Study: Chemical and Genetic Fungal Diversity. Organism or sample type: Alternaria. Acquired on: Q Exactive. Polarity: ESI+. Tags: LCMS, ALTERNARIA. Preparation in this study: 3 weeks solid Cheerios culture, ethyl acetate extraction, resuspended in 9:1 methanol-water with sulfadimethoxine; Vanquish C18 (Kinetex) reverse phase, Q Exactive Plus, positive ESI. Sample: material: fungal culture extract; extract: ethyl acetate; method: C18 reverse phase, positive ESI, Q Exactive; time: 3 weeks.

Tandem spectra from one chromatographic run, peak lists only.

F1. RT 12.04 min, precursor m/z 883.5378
small (up to 10%) | 865.527 / 740.427 / 651.357 / 649.339 / 593.316 / 526.311 / 522.229 / 402.221
large (over 10%) | 883.538 / 812.484 / 811.481 / 739.423 / 579.299 / 473.267 / 472.263 / 454.252 / 418.216 / 400.205

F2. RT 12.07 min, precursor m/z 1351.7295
small (up to 10%) | 917.470 / 863.421 / 703.294 / 692.307 / 525.222 / 524.206 / 507.204 / 502.224 / 484.213 / 434.266 / 412.156 / 163.024
large (over 10%) | 1351.726 / 936.485 / 935.482 / 702.291 / 380.219 / 236.089

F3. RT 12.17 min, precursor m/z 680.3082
small (up to 10%) | 485.224 / 448.127 / 442.202 / 288.053
large (over 10%) | 680.309 / 637.291 / 610.264 / 609.260 / 495.264 / 483.206 / 466.133 / 465.131 / 447.117 / 440.188 / 438.143 / 421.142 / 412.156 / 364.071

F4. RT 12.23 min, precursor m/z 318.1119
small (up to 10%) | 313.107 / 296.098 / 277.859 / 277.084 / 273.083 / 271.857 / 236.059 / 226.848 / 198.854
large (over 10%) | 318.112 / 295.869 / 295.096 / 290.090 / 272.854 / 272.080 / 254.844 / 254.069 / 244.859

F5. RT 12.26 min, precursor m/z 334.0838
small (up to 10%) | 312.071 / 292.062 / 289.055 / 288.877 / 287.056 / 271.044 / 270.867 / 252.029 / 224.036 / 181.989 / 176.984 / 158.974
large (over 10%) | 334.084 / 311.068 / 294.061 / 293.057 / 288.052 / 270.042

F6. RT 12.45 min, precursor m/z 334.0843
small (up to 10%) | 312.071 / 294.061 / 289.056 / 288.877 / 288.839 / 287.881 / 271.044 / 270.861 / 252.030 / 242.891 / 224.037 / 176.984 / 158.974
large (over 10%) | 334.084 / 311.068 / 293.058 / 288.052 / 270.042

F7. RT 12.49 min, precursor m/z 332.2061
large (over 10%) | 309.898 / 308.894 / 291.886 / 291.066 / 286.879 / 286.060 / 285.883 / 284.884 / 281.876 / 268.868 / 268.049 / 267.872 / 266.874 / 264.872 / 253.880 / 246.884 / 228.874 / 59.930
